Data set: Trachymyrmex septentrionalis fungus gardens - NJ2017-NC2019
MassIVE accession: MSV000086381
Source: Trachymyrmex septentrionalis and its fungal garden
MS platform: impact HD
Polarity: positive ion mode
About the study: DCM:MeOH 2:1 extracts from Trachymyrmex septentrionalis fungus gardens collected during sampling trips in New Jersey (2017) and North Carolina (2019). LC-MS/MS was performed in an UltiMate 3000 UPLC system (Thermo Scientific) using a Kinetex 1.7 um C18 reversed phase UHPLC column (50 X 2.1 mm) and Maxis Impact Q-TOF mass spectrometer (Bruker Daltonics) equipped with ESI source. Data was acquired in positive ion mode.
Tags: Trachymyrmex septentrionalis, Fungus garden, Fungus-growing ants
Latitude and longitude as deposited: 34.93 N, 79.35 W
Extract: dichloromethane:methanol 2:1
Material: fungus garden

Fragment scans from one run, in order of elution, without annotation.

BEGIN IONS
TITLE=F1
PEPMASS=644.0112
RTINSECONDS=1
644.0126 999
602.0189 379
347.5042 55
END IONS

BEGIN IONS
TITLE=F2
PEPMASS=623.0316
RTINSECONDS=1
623.0322 999
540.0042 898
477.9855 334
558.0151 299
475.9904 191
393.9651 191
455.9845 166
415.9659 126
413.9705 118
541.0071 112
331.9429 92
351.9507 73
289.9324 65
457.9789 56
END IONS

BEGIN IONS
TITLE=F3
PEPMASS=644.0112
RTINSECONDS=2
644.0103 999
602.0209 334
297.4765 56
540.0046 55
END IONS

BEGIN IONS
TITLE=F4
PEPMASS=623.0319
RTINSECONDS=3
623.0317 999
540.0038 801
477.9861 304
558.0149 251
455.9833 169
393.9639 169
475.9892 167
415.9680 118
413.9704 108
331.9437 96
541.0056 86
351.9530 72
457.9767 55
289.9315 46
395.9618 40
290.9155 36
478.9825 35
END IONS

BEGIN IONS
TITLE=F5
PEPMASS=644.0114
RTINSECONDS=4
644.0076 999
602.0209 234
582.0250 74
617.9610 66
540.0010 58
END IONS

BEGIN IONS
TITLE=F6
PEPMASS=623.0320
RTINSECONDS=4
623.0311 999
540.0040 851
477.9857 315
558.0147 270
393.9651 188
475.9907 179
455.9836 160
413.9700 103
415.9677 97
541.0065 92
331.9437 79
351.9518 61
289.9319 47
478.9831 46
457.9800 44
269.9240 39
END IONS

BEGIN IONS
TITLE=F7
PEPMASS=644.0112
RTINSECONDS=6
644.0093 999
602.0232 252
265.9353 49
END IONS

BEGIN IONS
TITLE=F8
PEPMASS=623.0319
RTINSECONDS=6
623.0316 999
540.0042 766
477.9853 308
558.0158 263
475.9895 180
393.9639 170
455.9831 159
415.9671 108
413.9702 106
541.0071 102
331.9455 90
351.9526 75
289.9318 55
457.9789 42
353.9474 37
269.9239 37
END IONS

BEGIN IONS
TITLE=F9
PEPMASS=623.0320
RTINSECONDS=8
623.0316 999
540.0039 846
477.9856 322
558.0145 259
393.9637 188
475.9885 164
455.9833 150
415.9663 123
413.9705 120
541.0068 88
331.9442 82
351.9521 74
289.9321 63
457.9796 52
373.9561 39
353.9471 37
END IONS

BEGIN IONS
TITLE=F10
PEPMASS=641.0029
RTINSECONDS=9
602.0191 999
603.0287 218
517.9993 189
226.6041 174
END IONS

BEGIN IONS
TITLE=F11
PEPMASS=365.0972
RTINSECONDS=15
365.0974 999
203.0353 396
175.0360 116
187.0363 98
202.0426 96
265.0637 95
129.0298 89
232.9845 65
99.0154 62
194.0519 57
183.0678 56
147.0415 53
165.0533 53
156.0148 46
138.9497 42
193.0383 41
111.0170 37
204.0397 35
127.0124 32
179.0468 30
262.9958 30
201.0353 29
END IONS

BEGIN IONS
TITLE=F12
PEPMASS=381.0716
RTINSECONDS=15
203.0352 999
205.0505 646
202.0422 274
171.0210 61
255.0032 55
297.0123 54
194.0494 51
262.9993 48
159.0018 48
156.0150 47
191.0053 43
244.9858 43
215.0256 39
200.0165 38
193.0367 37
204.0394 34
84.9985 31
129.0293 31
359.1035 31
201.0296 30
162.0179 30
245.0453 30
END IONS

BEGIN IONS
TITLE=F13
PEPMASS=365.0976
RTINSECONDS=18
365.0967 999
175.0375 658
203.0346 654
215.0363 148
205.0502 123
217.0521 112
187.0359 104
172.0306 99
214.0553 91
186.0275 78
191.0214 78
185.0063 66
224.9866 65
186.0514 60
309.0128 55
184.0302 54
129.0327 52
148.0134 52
363.1123 52
176.0389 52
213.0608 51
156.0154 50
END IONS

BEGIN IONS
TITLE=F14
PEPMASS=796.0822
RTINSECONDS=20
175.0385 999
173.0705 245
644.0071 111
622.0301 67
176.0382 55
270.0817 49
267.0533 46
END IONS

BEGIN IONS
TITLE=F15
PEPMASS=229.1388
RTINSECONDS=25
142.0626 999
229.1388 788
114.0281 160
96.0524 136
70.0322 99
124.0503 56
143.0659 56
170.0612 55
98.0311 54
111.0160 50
85.0106 45
END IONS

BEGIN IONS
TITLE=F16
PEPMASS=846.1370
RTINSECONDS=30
225.0933 999
644.0089 448
226.0986 181
223.0773 73
645.0193 66
223.0439 43
227.0765 40
705.9738 40
END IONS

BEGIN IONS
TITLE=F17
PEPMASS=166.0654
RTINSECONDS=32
120.0547 999
103.0264 833
91.0240 106
121.0580 93
77.0066 68
84.9283 59
93.0401 56
104.0295 46
95.0187 32
102.0194 31
119.0477 29
79.0237 25
92.0301 25
END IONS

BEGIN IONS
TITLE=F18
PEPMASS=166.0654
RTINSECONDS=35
120.0546 999
103.0260 812
121.0579 103
93.0410 95
84.9277 83
91.0253 74
79.0232 56
104.0296 51
118.0387 26
131.0257 22
77.0047 21
107.0239 21
END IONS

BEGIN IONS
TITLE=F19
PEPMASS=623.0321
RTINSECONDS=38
623.0313 999
540.0044 924
477.9857 325
558.0162 292
475.9897 206
393.9637 204
455.9831 184
413.9709 148
415.9653 117
541.0072 111
331.9434 111
351.9514 76
289.9323 58
457.9789 57
290.9159 47
269.9243 44
478.9836 43
395.9598 43
333.9388 42
287.9365 42
353.9453 39
373.9583 36
END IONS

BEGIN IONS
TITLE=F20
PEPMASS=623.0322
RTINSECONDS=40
623.0322 999
540.0038 912
477.9857 358
558.0154 322
393.9636 215
475.9903 213
455.9838 189
413.9711 128
331.9451 119
415.9672 115
541.0068 100
351.9518 84
457.9782 62
289.9321 59
353.9473 47
287.9367 46
290.9157 46
291.9283 44
395.9597 42
478.9818 40
333.9411 40
END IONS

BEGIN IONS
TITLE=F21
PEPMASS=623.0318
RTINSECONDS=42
623.0323 999
540.0044 896
477.9857 359
558.0148 272
475.9907 209
393.9644 203
455.9836 163
413.9711 131
415.9660 128
331.9444 123
541.0073 95
351.9513 88
457.9799 61
289.9319 59
290.9166 52
269.9239 49
287.9363 46
373.9565 43
395.9598 39
353.9491 38
333.9393 37
291.9263 36
END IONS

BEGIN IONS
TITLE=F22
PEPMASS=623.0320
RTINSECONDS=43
540.0040 999
623.0314 999
477.9850 373
558.0149 306
475.9893 231
455.9825 215
393.9645 203
413.9712 130
331.9440 129
415.9679 126
541.0081 105
351.9513 87
289.9302 69
457.9805 65
373.9572 50
395.9606 44
478.9854 43
269.9255 43
353.9468 43
290.9157 42
END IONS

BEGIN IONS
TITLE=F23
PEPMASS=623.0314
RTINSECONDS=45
623.0311 999
540.0037 862
477.9864 354
558.0148 266
393.9642 206
475.9910 201
455.9834 174
413.9710 141
415.9663 116
331.9442 116
541.0072 115
351.9510 76
457.9780 67
289.9307 61
395.9594 47
291.9258 42
373.9576 42
290.9145 40
311.9379 39
287.9348 38
559.0211 38
269.9242 36
END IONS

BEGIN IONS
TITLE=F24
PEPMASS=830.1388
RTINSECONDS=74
644.0099 999
209.0978 567
645.0164 269
210.0993 80
622.0297 54
209.0606 53
211.0742 44
END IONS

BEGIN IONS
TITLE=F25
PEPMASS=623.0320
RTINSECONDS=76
623.0310 999
540.0037 874
477.9853 342
558.0148 284
475.9889 179
393.9641 173
455.9823 166
413.9707 116
415.9657 109
541.0057 83
331.9452 81
351.9535 64
457.9776 49
289.9320 48
287.9356 38
END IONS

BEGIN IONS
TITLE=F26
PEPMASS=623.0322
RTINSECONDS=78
623.0319 999
540.0042 853
477.9852 307
558.0148 285
475.9893 180
393.9643 167
455.9803 158
415.9657 109
413.9706 103
541.0074 97
331.9444 90
351.9526 63
289.9321 56
457.9790 48
290.9161 43
373.9571 38
END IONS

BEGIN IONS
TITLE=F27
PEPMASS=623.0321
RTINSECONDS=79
623.0317 999
540.0043 877
477.9861 324
558.0150 277
393.9642 199
475.9899 193
455.9827 170
413.9711 124
415.9659 108
541.0068 99
331.9458 86
289.9317 71
351.9512 66
457.9789 56
478.9843 44
353.9476 43
290.9173 40
395.9605 37
291.9258 37
END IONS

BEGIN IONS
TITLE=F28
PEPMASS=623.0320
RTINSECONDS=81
623.0312 999
540.0037 882
477.9854 300
558.0165 270
393.9640 177
455.9821 169
475.9888 163
415.9670 119
413.9711 114
331.9449 96
541.0062 85
351.9508 67
289.9311 58
457.9801 54
290.9162 41
478.9828 40
287.9352 40
END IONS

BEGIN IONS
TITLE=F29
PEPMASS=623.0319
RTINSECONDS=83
623.0312 999
540.0037 822
477.9850 307
558.0154 276
393.9641 203
475.9897 188
455.9827 158
415.9660 126
413.9704 118
331.9451 110
541.0070 97
351.9521 80
289.9325 59
457.9803 48
478.9840 43
353.9480 40
269.9240 36
END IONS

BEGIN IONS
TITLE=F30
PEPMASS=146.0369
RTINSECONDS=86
146.0373 999
104.0208 130
118.0399 126
117.0300 116
128.0251 116
91.0234 110
END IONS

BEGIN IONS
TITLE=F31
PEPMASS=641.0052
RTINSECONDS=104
602.0204 999
END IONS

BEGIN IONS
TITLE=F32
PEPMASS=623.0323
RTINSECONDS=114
623.0317 999
540.0038 810
477.9851 303
558.0153 252
455.9834 178
475.9891 172
393.9642 161
415.9680 109
413.9716 109
541.0071 88
331.9438 74
351.9513 62
289.9314 52
457.9780 52
373.9567 35
END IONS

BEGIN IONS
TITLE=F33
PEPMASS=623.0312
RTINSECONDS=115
623.0316 999
540.0042 849
477.9850 324
558.0147 263
393.9637 201
475.9901 171
455.9832 162
415.9669 120
331.9452 104
413.9703 102
541.0066 97
351.9521 85
457.9786 58
289.9317 52
395.9602 41
353.9463 39
329.9472 36
END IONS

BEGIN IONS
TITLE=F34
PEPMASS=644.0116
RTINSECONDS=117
644.0085 999
602.0201 275
518.0013 114
END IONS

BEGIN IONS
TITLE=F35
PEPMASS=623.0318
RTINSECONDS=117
623.0318 999
540.0038 902
477.9859 302
558.0150 260
475.9895 181
455.9830 160
393.9641 158
415.9668 111
413.9702 99
541.0085 87
331.9453 85
351.9521 70
457.9785 50
289.9314 43
353.9493 43
329.9492 40
END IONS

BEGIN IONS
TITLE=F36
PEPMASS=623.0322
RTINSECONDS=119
623.0316 999
540.0042 870
477.9863 306
558.0148 279
475.9904 205
393.9641 198
455.9828 147
415.9679 119
413.9703 105
541.0070 97
331.9443 87
351.9521 84
289.9326 57
353.9466 48
457.9793 44
478.9814 42
269.9241 39
395.9607 39
290.9149 38
559.0202 37
END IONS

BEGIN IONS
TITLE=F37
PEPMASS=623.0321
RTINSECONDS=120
623.0320 999
540.0042 976
477.9854 318
558.0142 309
475.9910 215
393.9638 198
455.9832 163
415.9653 137
413.9706 123
541.0081 110
331.9436 103
351.9523 73
289.9308 66
457.9797 47
353.9472 43
478.9854 39
290.9189 39
395.9638 38
END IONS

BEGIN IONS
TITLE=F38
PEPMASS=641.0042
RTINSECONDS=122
602.0236 999
END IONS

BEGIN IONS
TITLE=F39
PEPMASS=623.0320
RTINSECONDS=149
623.0317 999
540.0044 985
477.9857 402
558.0150 319
393.9634 237
475.9917 209
455.9832 196
415.9661 152
413.9718 132
541.0075 108
331.9447 106
351.9527 90
289.9320 75
457.9804 51
478.9857 51
269.9244 49
287.9363 47
353.9497 45
373.9570 45
290.9158 43
291.9268 40
333.9403 39
END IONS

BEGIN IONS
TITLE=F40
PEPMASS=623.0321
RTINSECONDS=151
623.0316 999
540.0042 867
477.9854 372
558.0149 303
393.9644 210
475.9901 201
455.9832 177
413.9709 136
415.9658 129
331.9443 116
541.0059 102
289.9315 68
351.9518 68
457.9793 55
373.9575 48
478.9841 48
290.9156 39
353.9481 38
395.9600 37
352.9372 37
END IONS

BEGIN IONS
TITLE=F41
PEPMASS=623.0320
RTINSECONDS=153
623.0317 999
540.0037 891
477.9851 359
558.0149 279
393.9639 200
475.9907 196
455.9840 161
413.9715 134
415.9672 123
331.9438 111
541.0067 99
351.9522 72
457.9802 59
289.9308 56
125.9661 43
269.9250 42
333.9419 38
395.9608 37
287.9353 37
353.9466 36
291.9272 36
END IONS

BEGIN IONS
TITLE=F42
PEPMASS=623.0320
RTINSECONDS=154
623.0317 999
540.0042 922
477.9852 349
558.0151 306
475.9898 220
393.9640 216
455.9825 177
415.9667 140
413.9717 131
331.9438 110
541.0074 98
289.9331 70
351.9520 67
457.9789 57
353.9464 48
269.9243 45
290.9161 41
291.9262 39
395.9592 38
329.9480 37
END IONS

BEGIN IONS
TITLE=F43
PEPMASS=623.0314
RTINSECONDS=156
623.0318 999
540.0037 922
477.9857 354
558.0149 287
393.9637 220
475.9895 211
455.9830 172
413.9709 143
415.9670 119
331.9449 102
541.0078 85
351.9523 80
457.9797 67
289.9315 63
269.9247 47
478.9816 45
329.9493 42
353.9459 42
291.9263 38
352.9362 38
290.9144 37
END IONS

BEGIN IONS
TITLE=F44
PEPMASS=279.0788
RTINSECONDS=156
124.0617 999
204.0266 517
108.0169 492
155.9892 420
186.0145 230
92.0199 222
213.0969 197
279.0789 95
122.0457 82
125.0651 51
205.0299 44
109.0205 41
95.0305 39
125.0449 24
123.0539 24
156.9931 24
107.0331 23
110.0330 23
93.0270 22
END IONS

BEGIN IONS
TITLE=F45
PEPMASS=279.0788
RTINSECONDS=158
124.0614 999
108.0169 639
204.0265 482
155.9894 392
92.0199 277
186.0143 242
213.0966 179
279.0793 102
122.0457 86
125.0643 57
95.0314 55
125.0463 40
109.0206 40
110.0328 40
205.0271 34
123.0528 33
65.0046 31
107.0334 26
93.0263 25
214.0995 23
81.0129 23
END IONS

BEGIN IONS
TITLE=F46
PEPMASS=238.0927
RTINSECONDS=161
121.0023 999
121.0393 209
163.0539 194
135.0550 161
105.0415 129
107.0570 103
130.9771 75
145.0407 73
91.0249 72
93.0413 70
111.0151 69
145.0790 62
192.0866 57
122.0053 45
164.0647 41
157.0802 40
END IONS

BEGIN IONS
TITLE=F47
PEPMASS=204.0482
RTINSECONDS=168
162.0334 999
144.0209 367
116.0231 210
163.0359 79
89.0086 70
204.0481 36
105.0431 28
145.0278 25
145.0810 24
END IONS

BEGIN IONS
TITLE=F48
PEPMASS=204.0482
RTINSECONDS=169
162.0333 999
144.0213 393
116.0235 235
163.0381 107
89.0078 77
119.0578 27
145.0253 26
187.0180 24
84.9318 23
131.0628 23
105.0407 22
190.0276 22
204.0509 21
117.0260 21
END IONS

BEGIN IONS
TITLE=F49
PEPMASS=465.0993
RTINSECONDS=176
319.0350 999
303.0386 209
320.0380 200
84.9975 68
273.0277 33
321.0396 31
304.0433 21
END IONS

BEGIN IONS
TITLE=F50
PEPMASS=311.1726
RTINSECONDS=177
311.1730 999
309.1575 154
133.0788 70
131.0596 59
161.0768 52
145.0768 49
END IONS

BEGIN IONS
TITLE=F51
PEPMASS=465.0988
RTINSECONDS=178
303.0403 999
319.0358 212
304.0414 206
320.0405 50
305.0406 47
273.0234 40
145.0858 34
409.1101 34
END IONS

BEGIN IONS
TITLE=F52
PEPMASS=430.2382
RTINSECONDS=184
216.1069 999
159.0438 311
123.0911 170
115.0127 147
217.1103 143
430.2376 77
102.0631 74
99.0159 69
81.0396 45
124.0950 42
84.0510 42
242.1259 40
176.0710 34
160.0490 33
79.0218 25
END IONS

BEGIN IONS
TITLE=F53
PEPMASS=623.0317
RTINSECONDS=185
623.0322 999
540.0038 933
477.9858 366
558.0150 301
393.9649 233
475.9897 192
455.9836 187
415.9665 137
413.9706 126
331.9446 125
541.0074 97
351.9522 88
289.9308 68
457.9799 52
395.9584 47
287.9360 46
125.9661 44
290.9150 44
329.9495 41
478.9866 41
353.9481 40
269.9238 38
END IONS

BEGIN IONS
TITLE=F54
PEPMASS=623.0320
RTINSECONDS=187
623.0316 999
540.0040 888
477.9864 321
558.0148 281
393.9647 198
475.9900 178
455.9838 174
415.9662 135
413.9698 113
331.9437 106
541.0065 101
351.9506 71
289.9309 69
290.9160 47
457.9779 45
353.9474 43
287.9357 38
END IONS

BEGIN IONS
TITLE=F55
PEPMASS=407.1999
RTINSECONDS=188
405.1810 999
407.1973 543
235.0784 210
387.1667 114
317.1631 65
361.1883 56
389.1877 53
272.1354 51
311.1122 51
205.1062 47
388.2010 45
285.0819 44
319.1418 44
143.0308 41
333.1351 41
193.0707 40
343.1794 40
173.0457 40
END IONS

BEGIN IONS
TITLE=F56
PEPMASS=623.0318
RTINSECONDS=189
623.0316 999
540.0040 928
477.9856 345
558.0152 292
393.9647 216
475.9896 194
455.9828 182
415.9664 140
413.9706 123
541.0062 99
331.9440 97
351.9522 80
289.9324 56
457.9782 49
290.9151 44
353.9470 44
373.9579 44
287.9349 42
395.9597 39
269.9234 37
END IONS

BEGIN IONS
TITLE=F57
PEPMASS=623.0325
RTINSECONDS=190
623.0322 999
540.0042 947
477.9855 375
558.0143 301
393.9644 225
475.9888 210
455.9834 202
415.9665 137
413.9704 133
331.9442 116
541.0063 92
351.9507 65
289.9316 54
457.9795 51
290.9153 46
269.9254 43
373.9569 40
287.9355 37
329.9502 37
END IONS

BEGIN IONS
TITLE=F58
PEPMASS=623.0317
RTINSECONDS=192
623.0315 999
540.0038 920
477.9850 372
558.0150 278
393.9636 219
475.9896 208
455.9818 175
413.9710 143
331.9441 124
415.9669 123
541.0071 107
351.9522 81
289.9326 72
457.9785 53
559.0154 41
395.9595 41
353.9458 40
329.9482 36
373.9565 36
END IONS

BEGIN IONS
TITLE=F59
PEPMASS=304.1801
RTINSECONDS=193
147.0214 999
158.1319 374
140.1196 293
98.0678 262
119.0236 186
148.0242 108
304.1814 65
159.1379 31
91.0256 31
107.0592 30
99.0730 29
288.1811 25
133.0754 23
143.0629 23
81.0394 20
END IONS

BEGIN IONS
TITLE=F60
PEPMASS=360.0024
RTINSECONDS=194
297.1368 999
251.1290 259
298.1389 187
343.1462 185
217.0680 141
216.1081 78
185.0754 75
224.1077 74
279.1225 71
252.1300 64
119.0607 56
209.1149 51
268.0931 48
218.0723 46
105.0433 42
211.0992 39
95.0548 38
196.1137 38
209.0747 38
255.0895 36
223.1359 36
269.1373 36
END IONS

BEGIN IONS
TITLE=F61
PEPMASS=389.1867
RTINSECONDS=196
389.1884 999
387.1723 411
373.1924 237
325.1687 153
371.1740 141
355.1807 105
370.2857 82
205.1123 77
374.1942 60
145.0763 59
95.0558 54
251.1130 52
372.1727 52
277.1715 48
148.9988 48
93.0400 47
231.1580 45
312.2428 44
369.1643 44
345.2208 40
343.1775 39
END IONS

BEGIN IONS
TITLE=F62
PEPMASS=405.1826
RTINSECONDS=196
405.1837 999
403.1651 139
387.1744 92
389.1817 60
107.0576 57
369.1585 54
93.0420 53
145.0768 52
335.1733 51
149.0730 48
83.0532 47
283.1541 46
274.1512 45
309.1276 45
END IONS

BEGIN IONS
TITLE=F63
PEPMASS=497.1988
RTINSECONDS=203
149.0736 999
131.0614 154
305.1257 119
150.0764 102
105.0414 92
121.0759 90
139.0148 75
323.1394 73
121.0033 50
479.1914 47
111.0185 43
93.0412 40
167.0862 38
107.0222 36
324.1313 31
494.2829 30
295.0658 30
129.0352 29
461.1779 29
91.0235 27
119.0599 26
121.0366 26
END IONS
